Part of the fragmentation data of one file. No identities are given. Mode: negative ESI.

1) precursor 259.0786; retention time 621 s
196.0415; 55
213.0598; 1000
231.0522; 190

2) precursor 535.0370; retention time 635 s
323.0442; 1000

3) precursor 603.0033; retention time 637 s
211.0580; 43
241.1550; 42
323.1027; 1000
329.0991; 51
359.0917; 38
377.0648; 58
428.9446; 108
441.0820; 366
470.0637; 93
483.1217; 304
560.0703; 506
585.1465; 235

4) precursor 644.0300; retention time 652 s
282.1964; 47
418.1457; 241
441.1441; 99
460.1713; 92
465.2366; 50
468.8462; 47
470.8956; 32
511.0521; 300
532.0296; 53
565.1351; 81
583.1307; 35
601.1716; 1000

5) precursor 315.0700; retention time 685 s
112.9955; 115
127.0368; 86
130.9414; 576
144.9794; 1000
297.0844; 31

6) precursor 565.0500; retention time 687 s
323.1771; 1000
403.2451; 34

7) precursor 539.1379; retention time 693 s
377.1925; 138
503.2871; 1000
504.2429; 293

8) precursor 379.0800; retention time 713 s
217.0936; 116
341.1641; 1000
342.1139; 360
343.1747; 90

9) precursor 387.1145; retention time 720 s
341.1632; 1000

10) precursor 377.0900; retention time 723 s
215.0995; 86
341.2288; 1000

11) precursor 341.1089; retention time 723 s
100.9868; 63
113.0363; 162
118.9590; 152
130.9579; 82
142.9894; 186
148.9736; 35
160.9336; 223
178.9152; 1000

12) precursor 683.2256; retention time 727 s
341.1511; 1000

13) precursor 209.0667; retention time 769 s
84.9366; 105
86.9846; 126
98.9497; 56
110.9566; 145
129.0150; 1000
141.0170; 80
158.9428; 492
190.9274; 31

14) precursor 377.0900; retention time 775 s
215.0282; 81
341.1666; 1000

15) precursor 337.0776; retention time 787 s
277.1045; 1000

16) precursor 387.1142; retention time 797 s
341.1386; 1000

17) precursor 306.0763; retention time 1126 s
128.0082; 89
143.0595; 92
159.9102; 98
177.0475; 110
179.0178; 104
210.1585; 41
254.1384; 938
272.0959; 1000
288.1536; 706

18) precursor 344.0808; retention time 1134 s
119.9201; 139
223.0366; 1000
310.1396; 42

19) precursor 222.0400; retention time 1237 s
150.0061; 489
160.0205; 300
161.9586; 1000
178.0015; 159

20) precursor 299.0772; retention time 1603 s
92.9065; 38
136.9092; 1000
255.1832; 43

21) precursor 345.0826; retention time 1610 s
299.0693; 1000

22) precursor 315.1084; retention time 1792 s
123.0091; 57
152.9977; 1000

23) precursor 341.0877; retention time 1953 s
135.0291; 60
160.9897; 297
179.0147; 1000
203.0236; 76
281.1160; 59

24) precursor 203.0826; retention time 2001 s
115.9537; 323
141.9837; 159
158.9983; 1000
186.0125; 97

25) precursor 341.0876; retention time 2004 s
135.0119; 56
161.0585; 281
178.9935; 1000
203.0656; 68
281.1375; 41

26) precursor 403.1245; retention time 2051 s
226.0601; 136
241.0974; 1000
388.1367; 58

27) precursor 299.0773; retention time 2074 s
136.9333; 1000

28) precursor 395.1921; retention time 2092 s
349.2346; 1000

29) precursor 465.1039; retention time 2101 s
285.1703; 220
303.1302; 1000

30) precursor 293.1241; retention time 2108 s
113.0369; 49
118.8950; 33
130.9731; 1000
167.0312; 33
173.0458; 44
203.0616; 49
221.0492; 47
231.0857; 61
275.1519; 73

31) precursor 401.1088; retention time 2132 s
193.0543; 240
355.1155; 1000

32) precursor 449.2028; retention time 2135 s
385.3299; 84
403.2780; 1000

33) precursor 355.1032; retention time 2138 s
195.0055; 1000

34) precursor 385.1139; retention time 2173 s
208.0456; 31
223.0720; 1000
370.1185; 44

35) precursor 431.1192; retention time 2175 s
223.1658; 141
385.1419; 1000

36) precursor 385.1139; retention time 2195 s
191.0197; 248
209.0304; 97
223.0550; 1000
367.1137; 33

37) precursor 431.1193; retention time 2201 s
223.1500; 167
385.2244; 1000

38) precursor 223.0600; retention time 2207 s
164.0894; 161
179.0349; 383
205.1180; 52
208.0519; 1000

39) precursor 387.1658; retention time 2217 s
163.1343; 634
207.1041; 1000
225.2102; 53
369.3137; 218

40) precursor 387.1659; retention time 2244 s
163.1105; 485
207.1859; 1000
369.3316; 231

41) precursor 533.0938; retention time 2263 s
191.0659; 41
209.1266; 153
353.1542; 91
371.1437; 1000

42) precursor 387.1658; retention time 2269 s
131.0847; 34
163.1417; 499
207.0890; 1000
225.1830; 41
369.2852; 195

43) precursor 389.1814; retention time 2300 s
112.9862; 40
118.9768; 56
143.0370; 52
147.0552; 55
209.0876; 1000
210.1389; 146
227.1649; 103
371.2407; 579
372.3406; 131

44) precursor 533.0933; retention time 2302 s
191.0035; 36
209.0204; 135
353.1203; 107
371.1078; 1000
372.1275; 241

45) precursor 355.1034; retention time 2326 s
134.0872; 35
160.0700; 31
175.1239; 396
193.0683; 1000
217.0460; 611
235.1517; 91
265.1599; 43
295.2178; 47

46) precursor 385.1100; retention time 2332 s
153.0830; 45
164.0862; 38
190.0957; 43
205.0918; 547
223.0526; 1000
247.1155; 533
265.0850; 84
295.1828; 46
325.2082; 47

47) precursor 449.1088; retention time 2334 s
259.1597; 335
269.0722; 365
287.0897; 1000
431.2321; 49

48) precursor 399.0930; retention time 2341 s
128.9277; 150
187.0198; 33
204.9922; 1000
206.0117; 131
223.0753; 613
224.0735; 99
381.0309; 51

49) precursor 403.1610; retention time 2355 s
197.0668; 62
226.1198; 53
241.0899; 1000

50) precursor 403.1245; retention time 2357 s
197.1601; 58
226.0496; 55
241.1031; 1000

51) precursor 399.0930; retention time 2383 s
128.9724; 161
204.9855; 1000
223.1212; 863
352.3227; 55
380.8673; 79

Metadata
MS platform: LTQ-FT
